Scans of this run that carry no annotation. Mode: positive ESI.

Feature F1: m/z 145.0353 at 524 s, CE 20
43.0177	22
62.9288	73
75.0258	28
81.0697	14
84.9596	11
85.0281	24
93.0364	27
97.0074	14
99.0437	39
103.9554	214
104.0084	192
116.9659	34
121.9659	433
122.0190	999
131.9615	24

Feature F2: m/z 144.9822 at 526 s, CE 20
43.0177	28
62.9289	78
71.0490	11
75.0258	32
78.9967	12
81.0696	15
85.0281	22
93.0364	29
97.0073	15
99.0438	46
103.9553	232
104.0084	193
116.9658	32
121.9659	440
122.0190	999
131.9615	27
144.9821	19

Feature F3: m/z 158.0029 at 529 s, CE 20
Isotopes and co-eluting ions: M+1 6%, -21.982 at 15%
55.9342	77
56.9646	25
78.9968	195
95.0853	51
96.9607	76
97.0074	145
106.9917	999
111.9681	72
114.9711	95
116.9659	34
125.0022	470
139.9819	24
147.8242	21

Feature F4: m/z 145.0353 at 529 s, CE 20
43.0177	19
62.9289	70
71.0489	10
75.0258	23
81.0698	12
84.9596	11
85.0282	11
93.0364	24
97.0074	13
99.0438	34
103.9554	197
104.0085	175
116.9660	26
117.1021	11
121.9659	383
122.0190	999
131.9615	25

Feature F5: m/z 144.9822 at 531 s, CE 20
43.0177	19
62.9288	72
75.0259	31
78.9968	11
81.0696	14
85.0283	18
93.0364	23
99.0439	33
103.9553	216
104.0084	193
116.9659	22
121.9659	406
122.0190	999
131.9614	26
144.9819	14

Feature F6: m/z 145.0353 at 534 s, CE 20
43.0177	22
62.9288	64
71.0489	15
75.0259	24
78.9969	17
81.0697	13
85.0282	17
93.0365	24
97.0074	15
99.0438	41
103.9554	198
104.0084	207
116.9658	15
121.9659	328
122.0190	999
131.9615	28

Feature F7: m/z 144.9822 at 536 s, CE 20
43.0177	17
62.9288	90
75.0258	23
78.9968	12
81.0696	16
85.0283	16
93.0364	27
97.0074	11
99.0439	26
103.9554	255
104.0084	193
116.9660	13
121.9659	472
122.0190	999
131.9615	32
144.9819	13

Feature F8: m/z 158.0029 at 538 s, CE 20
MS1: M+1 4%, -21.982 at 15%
55.9342	72
56.9645	32
59.9424	20
63.9093	20
69.0699	22
78.9968	239
95.0853	36
96.9607	43
97.0074	192
102.0914	32
106.9917	999
111.9681	56
114.9711	80
116.9665	25
125.0023	403
135.9448	23
139.9820	46
158.0027	27

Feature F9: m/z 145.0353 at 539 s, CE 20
43.0179	12
62.9290	91
75.0261	25
81.0699	12
93.0366	22
97.0075	13
99.0441	25
103.9556	275
104.0087	188
116.9661	14
121.9662	531
122.0193	999
131.9618	32

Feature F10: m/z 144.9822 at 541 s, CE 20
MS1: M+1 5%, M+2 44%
43.0177	12
62.9289	86
75.0258	28
78.9968	12
81.0696	17
85.0282	12
93.0364	24
97.0074	14
99.0439	24
103.9554	255
104.0084	190
116.9659	17
121.9659	490
122.0190	999
131.9615	28
144.9818	15

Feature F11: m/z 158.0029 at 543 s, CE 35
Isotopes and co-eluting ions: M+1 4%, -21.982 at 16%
42.0337	46
46.0286	34
55.9342	192
56.9646	211
57.0697	35
59.0675	109
60.9863	47
63.0020	32
70.9415	31
72.9369	81
74.9372	33
78.9968	759
80.9448	31
97.0074	999
102.0910	31
106.9917	330
116.9658	53
125.0023	133

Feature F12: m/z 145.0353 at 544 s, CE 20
43.0178	13
62.9289	104
75.0259	32
78.9969	15
81.0142	10
85.0282	12
93.0364	30
97.0073	21
99.0438	30
103.9554	270
104.0084	175
121.9659	515
122.0190	999
131.9615	30
145.0349	11

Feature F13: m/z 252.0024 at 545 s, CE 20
104.1067	999
107.0706	367
110.8981	294
126.0841	345
129.9894	377
132.0055	431
132.1192	331
146.8559	326
161.0035	655
175.9946	678
179.0130	383
204.9928	365

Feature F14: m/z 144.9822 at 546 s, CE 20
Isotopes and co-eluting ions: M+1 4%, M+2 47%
43.0177	25
59.0674	17
62.9289	126
71.0489	10
75.0258	34
81.0141	11
81.0696	14
85.0283	15
93.0363	36
97.0073	11
99.0439	34
103.9554	356
104.0084	184
121.9659	681
122.0190	999
127.0389	11
131.9614	45
144.9820	19

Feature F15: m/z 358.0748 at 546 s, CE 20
161.0034	86
179.0142	98
208.0124	78
219.0324	88
224.0073	552
225.0150	88
230.0517	96
232.0672	178
242.0181	108
248.0621	833
250.0780	383
268.0883	105
282.0675	297
295.0712	542
296.0789	277
313.0814	999
341.0715	126
358.0746	218

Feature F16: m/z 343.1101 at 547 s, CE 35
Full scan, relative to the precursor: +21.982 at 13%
132.0053	14
146.0389	72
164.0494	62
173.0215	109
191.0321	663
209.0426	999
209.9824	30
227.0533	153

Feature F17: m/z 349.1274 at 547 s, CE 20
197.0490	999
215.0600	119
259.0936	16
266.1181	11
284.1281	36
286.0761	51
293.1002	23
304.0867	39
311.1109	20
329.1211	137
331.1167	13

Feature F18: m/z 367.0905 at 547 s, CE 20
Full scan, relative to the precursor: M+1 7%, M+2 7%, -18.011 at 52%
117.0641	17
135.0745	27
137.1378	14
188.0297	179
215.0123	115
233.0231	159
251.0336	15
259.0934	794
260.0932	27
286.0762	741
287.0767	17
304.0869	999
305.0865	38
322.0970	79
331.0692	64
349.0796	377
350.0797	21
367.0901	201

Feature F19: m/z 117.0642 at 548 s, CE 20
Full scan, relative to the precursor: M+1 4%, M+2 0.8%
42.0329	17
43.0177	10
57.0519	20
58.0278	41
59.0675	999
70.0551	22
72.0442	17
72.0708	46
76.0390	14
88.0657	745
98.9839	11
117.0639	87

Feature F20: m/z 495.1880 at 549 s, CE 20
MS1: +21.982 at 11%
191.0320	14
209.0423	19
343.1097	999
361.1204	17

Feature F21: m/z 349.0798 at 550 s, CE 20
197.0490	999
215.0599	143
259.0936	16
266.1179	14
284.1279	44
286.0760	56
293.1002	31
304.0868	39
311.1107	25
329.1209	170
331.1165	27

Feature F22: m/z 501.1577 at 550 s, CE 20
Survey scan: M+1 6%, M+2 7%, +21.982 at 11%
135.9833	14
149.0044	14
259.0939	56
286.0761	116
304.0867	280
322.0971	29
331.0688	67
349.0794	847
349.1142	87
350.0791	28
367.0899	999
368.0902	47

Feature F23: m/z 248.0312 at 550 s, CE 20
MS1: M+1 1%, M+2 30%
88.0657	173
106.0762	771
117.0639	912
124.0866	284
125.0900	144
135.0744	503
144.0006	308
153.0852	134
159.9954	279
162.0111	999
172.0585	187
180.0217	409
181.0639	194
191.0319	148
203.0377	930
209.0425	416
225.0148	597
248.0307	236

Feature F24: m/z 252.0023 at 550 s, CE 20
98.9841	360
104.1067	999
126.0915	273
132.0057	268
148.0000	459
161.0033	983
175.9949	912
178.9019	264
179.0139	466
182.0024	288
187.8103	302
188.0293	339
188.9987	269
204.9929	577
229.0105	315
239.7498	283

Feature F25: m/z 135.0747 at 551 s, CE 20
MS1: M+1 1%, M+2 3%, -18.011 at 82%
45.0244	39
59.0675	999
62.0590	130
72.0708	15
88.0657	720
106.0763	231
107.0853	17
117.0640	318
135.0745	56

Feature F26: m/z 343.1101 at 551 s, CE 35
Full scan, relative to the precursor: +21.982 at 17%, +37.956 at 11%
52.9956	19
58.9127	19
86.0766	23
95.0440	20
132.0050	76
146.0388	89
161.0031	53
164.0495	43
173.0214	112
191.0320	733
209.0424	999
209.9823	154
211.9338	40
227.0532	198
227.9929	39
300.8326	22

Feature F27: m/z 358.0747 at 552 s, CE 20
161.0034	114
179.0138	81
208.0115	70
224.0071	463
230.0513	125
232.0672	148
242.0175	142
248.0620	789
250.0776	314
266.0733	71
268.0875	80
282.0672	192
295.0710	588
296.0789	195
301.1623	65
313.0814	999
341.0712	91
358.0744	242

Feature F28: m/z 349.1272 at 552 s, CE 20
77.8805	43
84.0389	38
106.1370	43
179.0851	51
197.0490	999
207.2082	42
215.0595	199
235.1374	42
237.7971	35
286.0760	77
304.0882	56
329.1210	272

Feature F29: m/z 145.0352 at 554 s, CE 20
43.0177	14
62.9288	119
75.0258	26
78.9968	12
81.0141	11
81.0696	13
93.0365	23
97.0074	17
99.0438	28
103.9553	361
104.0084	209
116.9659	11
117.1020	11
121.9659	688
122.0190	999
131.9615	45
145.0350	12

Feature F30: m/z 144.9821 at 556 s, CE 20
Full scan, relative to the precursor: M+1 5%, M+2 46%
43.0177	19
62.9289	135
75.0258	26
81.0141	13
81.0697	12
85.0281	12
93.0364	22
97.0075	11
99.0438	24
103.9553	391
104.0084	193
121.9659	691
122.0190	999
131.9616	39
144.9821	19

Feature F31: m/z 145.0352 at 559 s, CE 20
43.0178	13
62.9289	138
75.0258	25
81.0697	13
93.0364	25
97.0074	13
99.0439	23
103.9554	443
104.0085	189
121.9659	789
122.0190	999
131.9615	44

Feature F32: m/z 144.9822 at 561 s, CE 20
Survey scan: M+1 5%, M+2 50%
43.0177	16
62.9288	135
75.0258	35
78.9968	11
81.0142	13
81.0697	12
85.0282	15
93.0363	22
97.0076	11
99.0437	19
103.9553	378
104.0084	192
121.9659	649
122.0190	999
131.9615	35
144.9819	23

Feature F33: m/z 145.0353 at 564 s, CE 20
43.0178	10
62.9289	156
72.0089	10
75.0259	31
81.0697	14
93.0365	31
97.0073	15
99.0439	17
103.9554	493
104.0084	197
121.9659	864
122.0190	999
131.9615	46
145.0349	13

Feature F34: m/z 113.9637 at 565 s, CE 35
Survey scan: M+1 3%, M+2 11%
40.9871	34
41.0385	29
42.0337	121
43.0177	32
44.0130	30
58.0649	36
58.9976	60
62.0236	84
69.0697	31
71.0289	999
72.9369	150
73.0466	290
79.0540	37
80.0342	180
82.0135	72
90.9474	57
91.0571	237
100.0241	32

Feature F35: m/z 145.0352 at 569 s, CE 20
62.9288	152
75.0259	27
78.9968	15
80.9391	13
81.0141	19
81.0696	17
93.0363	27
97.0073	13
99.0438	17
103.9553	461
104.0084	190
121.9659	871
122.0190	999
131.9614	51
145.0350	16

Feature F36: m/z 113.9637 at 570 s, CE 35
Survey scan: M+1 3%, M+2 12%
42.0337	121
44.0130	34
55.0541	36
58.0650	32
58.9976	37
61.0102	34
62.0236	79
62.9895	36
69.0697	42
71.0289	999
72.9369	115
73.0466	250
79.0540	44
80.0341	159
82.0136	63
90.9475	58
91.0572	214
100.0242	45

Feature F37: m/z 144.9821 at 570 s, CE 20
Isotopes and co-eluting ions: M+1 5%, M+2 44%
43.0177	18
62.9289	160
75.0258	26
81.0141	21
81.0696	14
93.0364	37
97.0074	16
99.0437	18
103.9554	446
104.0084	193
121.9659	879
122.0190	999
131.9615	49
144.9818	21

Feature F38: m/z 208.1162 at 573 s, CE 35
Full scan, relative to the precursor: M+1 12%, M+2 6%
42.0337	58
56.9646	24
79.0541	16
84.9595	999
94.0731	10
102.9700	81
104.0573	97
108.0523	52
120.9807	14
121.0839	736
132.0522	64
162.1103	28
174.9845	12
184.9696	14

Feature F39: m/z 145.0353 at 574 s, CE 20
43.0177	16
62.9289	174
75.0259	34
78.9968	14
81.0142	26
81.0697	15
90.0194	11
93.0365	25
97.0073	16
99.0438	22
103.9554	547
104.0085	226
121.9659	979
122.0190	999
131.9615	64
145.0351	11

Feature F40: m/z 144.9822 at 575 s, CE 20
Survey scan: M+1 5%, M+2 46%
62.9289	184
72.0089	16
75.0259	38
78.9968	14
81.0141	14
81.0696	12
93.0364	29
97.0076	10
99.0438	22
103.9554	535
104.0084	189
121.9659	999
122.0190	939
131.9615	53
144.9820	32

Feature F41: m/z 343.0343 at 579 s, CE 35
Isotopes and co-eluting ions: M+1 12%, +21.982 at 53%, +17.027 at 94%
57.9653	262
67.0541	501
83.0490	615
98.9839	999
163.0153	486
165.0311	307
343.0341	597

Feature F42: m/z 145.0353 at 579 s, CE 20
62.9288	176
71.0489	11
75.0258	30
80.9392	11
81.0141	19
81.0697	12
93.0364	33
97.0074	13
99.0438	25
103.9553	544
104.0084	179
121.9659	999
122.0189	870
131.9614	57

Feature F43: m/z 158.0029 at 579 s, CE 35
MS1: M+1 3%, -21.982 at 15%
43.0177	64
55.0541	40
55.9342	180
56.9646	70
57.0696	44
60.9862	80
63.0018	38
72.9368	86
74.9375	47
75.9350	38
78.9968	798
95.0853	35
97.0073	999
102.0909	38
106.9917	326
115.9331	32
116.9660	56
125.0023	139

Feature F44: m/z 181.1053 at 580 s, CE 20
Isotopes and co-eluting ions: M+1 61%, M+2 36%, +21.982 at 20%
43.0178	25
56.9646	20
93.0695	15
95.9731	18
98.9839	18
111.9680	91
116.9664	21
116.9716	60
121.0839	999
122.0680	48
123.0415	34
123.0802	46
132.0522	21
139.9631	16
139.9819	108
139.9878	23
140.9904	19
181.1048	27

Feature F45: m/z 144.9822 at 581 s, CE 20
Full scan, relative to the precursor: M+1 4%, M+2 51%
43.0177	12
62.9288	139
71.0489	11
75.0258	44
81.0141	14
93.0363	31
97.0074	12
99.0438	19
103.9553	506
104.0084	173
121.9659	933
122.0190	999
131.9614	61
144.9818	34

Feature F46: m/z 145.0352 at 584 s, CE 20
43.0177	15
62.9288	168
72.0089	10
75.0258	43
81.0141	20
81.0696	13
93.0364	37
97.0073	14
99.0438	20
103.9553	535
104.0084	182
121.9659	999
122.0189	836
131.9615	57
145.0349	12

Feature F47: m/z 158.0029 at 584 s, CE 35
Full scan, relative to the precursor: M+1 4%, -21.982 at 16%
40.0470	30
43.0178	37
55.9342	135
56.9646	54
57.0697	33
60.9862	65
63.0020	48
67.0541	33
71.0491	36
72.9368	58
74.9375	34
75.9352	43
78.9968	731
97.0074	999
102.0910	56
106.9917	301
116.9660	29
125.0023	156

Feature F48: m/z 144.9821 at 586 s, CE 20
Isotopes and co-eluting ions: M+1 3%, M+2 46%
43.0177	13
62.9289	182
72.0089	18
75.0258	46
81.0141	19
81.0696	12
90.0194	12
93.0364	33
97.0074	11
99.0438	19
103.9553	521
104.0084	157
121.9659	999
122.0190	845
131.9614	69
144.9819	36

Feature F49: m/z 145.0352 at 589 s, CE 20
43.0177	14
62.9289	187
72.0088	13
75.0258	47
81.0141	25
81.0697	12
93.0364	39
97.0073	12
99.0437	21
103.9553	549
104.0084	153
121.9659	999
122.0190	789
131.9615	65
145.0349	12

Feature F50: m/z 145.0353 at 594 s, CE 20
43.0177	11
62.9289	179
72.0088	12
75.0258	54
80.9391	10
81.0141	29
90.0194	12
93.0364	44
97.0073	13
99.0439	19
103.9554	550
104.0084	136
121.9659	999
122.0190	726
131.9614	66

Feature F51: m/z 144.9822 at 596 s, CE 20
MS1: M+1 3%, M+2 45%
43.0177	14
62.9289	178
75.0258	55
81.0141	30
81.0697	15
93.0364	46
97.0074	12
99.0439	21
103.9553	553
104.0084	154
121.9659	999
122.0190	777
131.9615	65
144.9819	35

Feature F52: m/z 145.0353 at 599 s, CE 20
62.9289	187
72.0088	15
75.0259	58
78.9968	11
81.0141	25
81.0697	18
90.0194	16
93.0364	52
97.0073	11
99.0438	13
103.9554	532
104.0085	129
121.9659	999
122.0190	683
131.9615	70
145.0350	10

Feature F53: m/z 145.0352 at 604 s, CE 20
43.0177	14
62.9289	185
72.0088	17
75.0259	73
81.0141	33
81.0696	14
90.0195	13
93.0364	70
97.0073	11
99.0439	16
103.9554	511
104.0084	146
121.9659	999
122.0190	717
131.9615	56
145.0350	14

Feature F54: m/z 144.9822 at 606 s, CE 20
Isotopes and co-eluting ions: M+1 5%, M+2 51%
43.0177	13
62.9288	169
72.0089	13
75.0258	88
80.9393	12
81.0141	33
81.0696	17
93.0364	74
97.0074	10
99.0438	17
103.9553	500
104.0084	122
121.9659	999
122.0190	730
131.9615	54
144.9819	38

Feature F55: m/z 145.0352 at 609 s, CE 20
62.9288	170
72.0088	15
75.0259	76
80.9393	12
81.0141	25
81.0696	12
93.0364	70
99.0439	11
103.9553	539
104.0084	105
121.9659	999
122.0190	595
131.9615	61

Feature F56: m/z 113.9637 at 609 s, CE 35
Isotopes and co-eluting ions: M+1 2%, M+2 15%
40.9871	38
41.0384	27
42.0337	100
43.0177	38
44.0130	27
55.0541	29
58.9976	53
62.0236	79
69.0697	36
71.0289	999
72.9369	54
73.0466	175
79.0541	38
80.0342	224
82.0136	88
90.9475	27
91.0572	152
100.0242	51

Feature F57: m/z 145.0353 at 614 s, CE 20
43.0177	10
62.9288	183
72.0088	12
75.0258	88
81.0141	34
93.0364	81
99.0436	16
103.9553	536
104.0084	111
121.9659	999
122.0190	596
131.9615	62

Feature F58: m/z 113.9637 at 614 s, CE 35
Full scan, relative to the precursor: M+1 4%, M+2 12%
40.9871	33
41.0385	23
42.0337	106
43.0177	24
44.0130	28
55.0541	25
58.0650	25
58.9976	44
62.0236	77
69.0696	29
71.0289	999
72.9369	34
73.0466	157
79.0540	31
80.0342	203
82.0136	63
91.0572	156
100.0241	47

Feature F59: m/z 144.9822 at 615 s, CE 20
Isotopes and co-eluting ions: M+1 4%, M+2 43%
62.9289	168
72.0089	12
75.0259	93
81.0142	39
90.0193	10
93.0364	75
99.0439	12
103.9554	538
104.0084	101
121.9659	999
122.0190	562
131.9615	55
144.9818	46

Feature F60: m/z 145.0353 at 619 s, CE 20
43.0177	13
62.9288	181
72.0088	16
75.0259	104
80.9393	11
81.0141	35
90.0194	14
93.0364	80
99.0438	15
103.9553	539
104.0084	111
121.9659	999
122.0190	549
131.9614	58

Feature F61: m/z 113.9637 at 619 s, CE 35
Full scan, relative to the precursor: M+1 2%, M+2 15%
40.9871	37
41.0385	22
42.0337	112
43.0177	25
44.0130	24
55.0541	31
58.9976	49
62.0236	100
69.0697	30
71.0289	999
72.9369	49
73.0466	177
79.0540	25
80.0341	173
82.0135	70
91.0571	152
96.0805	21
100.0242	46

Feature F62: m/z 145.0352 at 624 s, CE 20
43.0177	11
62.9289	173
72.0089	16
75.0259	98
81.0141	37
90.0193	10
93.0364	80
99.0438	12
103.9554	579
104.0084	106
121.9659	999
122.0190	474
131.9615	61
145.0351	12

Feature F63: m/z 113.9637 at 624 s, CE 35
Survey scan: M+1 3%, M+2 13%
40.9871	26
41.0384	21
42.0337	118
44.0130	22
58.0649	20
58.9976	41
62.0236	97
69.0696	24
71.0289	999
72.9369	23
73.0466	156
79.0207	20
79.0540	24
80.0341	177
82.0135	74
91.0571	119
96.0804	16
100.0240	51

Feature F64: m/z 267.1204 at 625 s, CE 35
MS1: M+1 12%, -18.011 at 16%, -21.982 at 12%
55.0176	712
77.1091	656
82.0298	592
95.0490	863
95.9207	634
123.0802	833
152.1227	681
182.9162	609
193.8203	676
209.0784	999
252.9309	718

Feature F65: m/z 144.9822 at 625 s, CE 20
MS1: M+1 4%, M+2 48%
43.0177	13
62.9288	191
72.0088	14
75.0259	94
81.0141	32
90.0194	16
93.0364	81
99.0439	14
103.9553	547
104.0084	80
104.0574	11
121.9659	999
122.0190	469
131.9615	64
144.9818	48

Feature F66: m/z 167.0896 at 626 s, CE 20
43.0177	33
81.0333	19
81.0697	13
84.9595	999
93.0696	21
102.9700	81
104.0572	13
107.0853	41
109.0645	39
120.9805	12
121.0839	694
123.0802	14
125.0959	13
125.9860	29
132.0523	23
139.1116	12
149.0959	20
167.0892	20

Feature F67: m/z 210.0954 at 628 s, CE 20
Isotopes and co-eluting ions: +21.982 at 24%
47.9513	12
61.9921	15
86.9555	13
87.0441	19
109.0647	16
116.9657	17
118.0498	17
121.0839	999
125.0028	14
132.0524	30
144.9607	16
149.1105	12
150.0632	15
152.9006	13
163.2051	15
164.0899	21
167.0892	190
204.1219	16

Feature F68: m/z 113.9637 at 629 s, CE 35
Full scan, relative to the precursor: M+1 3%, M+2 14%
40.9871	27
42.0337	95
43.0177	19
43.0541	16
55.0540	20
58.0650	20
58.9976	40
62.0236	82
68.0493	18
69.0696	26
71.0289	999
72.9369	28
73.0466	125
79.0540	16
80.0341	186
82.0135	62
91.0571	130
100.0241	46

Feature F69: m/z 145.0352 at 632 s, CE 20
43.0177	10
62.9289	180
72.0089	10
75.0258	87
80.9392	12
81.0141	41
90.0193	13
93.0364	66
99.0439	14
103.9553	527
104.0084	84
121.9659	999
122.0190	436
131.9615	59

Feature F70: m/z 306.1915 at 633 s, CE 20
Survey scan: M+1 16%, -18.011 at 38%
79.0856	380
81.0034	395
97.0645	999
101.0597	794
115.0752	536
131.9764	352
169.0861	709

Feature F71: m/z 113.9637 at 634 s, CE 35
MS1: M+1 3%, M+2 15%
40.9871	31
42.0337	108
43.0177	22
44.0130	19
58.0649	23
58.9976	39
61.0101	22
62.0236	116
69.0696	21
71.0289	999
72.9369	23
73.0466	149
79.0208	19
79.0539	27
80.0341	171
82.0136	76
91.0571	138
100.0240	46

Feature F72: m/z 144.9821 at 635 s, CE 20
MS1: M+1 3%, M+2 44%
62.9288	170
72.0088	18
75.0258	82
80.9392	11
81.0141	39
81.0697	10
90.0193	14
93.0364	76
99.0437	13
103.9553	511
104.0084	93
121.9659	999
122.0189	452
131.9614	59
144.9818	43

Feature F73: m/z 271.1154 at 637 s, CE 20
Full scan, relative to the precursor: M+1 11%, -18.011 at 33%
82.0341	373
92.0339	372
93.0364	585
93.0695	408
95.0854	568
109.1010	603
109.8825	410
111.8795	360
115.0755	390
119.0854	551
123.0803	480
137.0962	441
144.9540	371
161.1316	601
181.1045	433
197.0779	892
253.1609	771
271.1150	999

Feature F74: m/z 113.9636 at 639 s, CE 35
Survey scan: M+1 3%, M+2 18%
40.9871	34
41.0384	23
42.0337	96
43.0177	21
44.0129	19
55.0541	16
58.0649	22
58.9976	53
61.0102	17
62.0236	104
69.0697	24
71.0289	999
72.9370	27
73.0466	160
80.0342	168
82.0135	72
91.0572	133
100.0241	41

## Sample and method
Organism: Homo sapiens
Instrument: Thermo Orbitrap Fusion Lumos Tribrid
Treatment: rapamycin (mTOR inhibitor)
Material: CAR-T cells
Health: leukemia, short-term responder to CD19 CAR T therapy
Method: reversed-phase positive mode
This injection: outcome: Short term responders
Data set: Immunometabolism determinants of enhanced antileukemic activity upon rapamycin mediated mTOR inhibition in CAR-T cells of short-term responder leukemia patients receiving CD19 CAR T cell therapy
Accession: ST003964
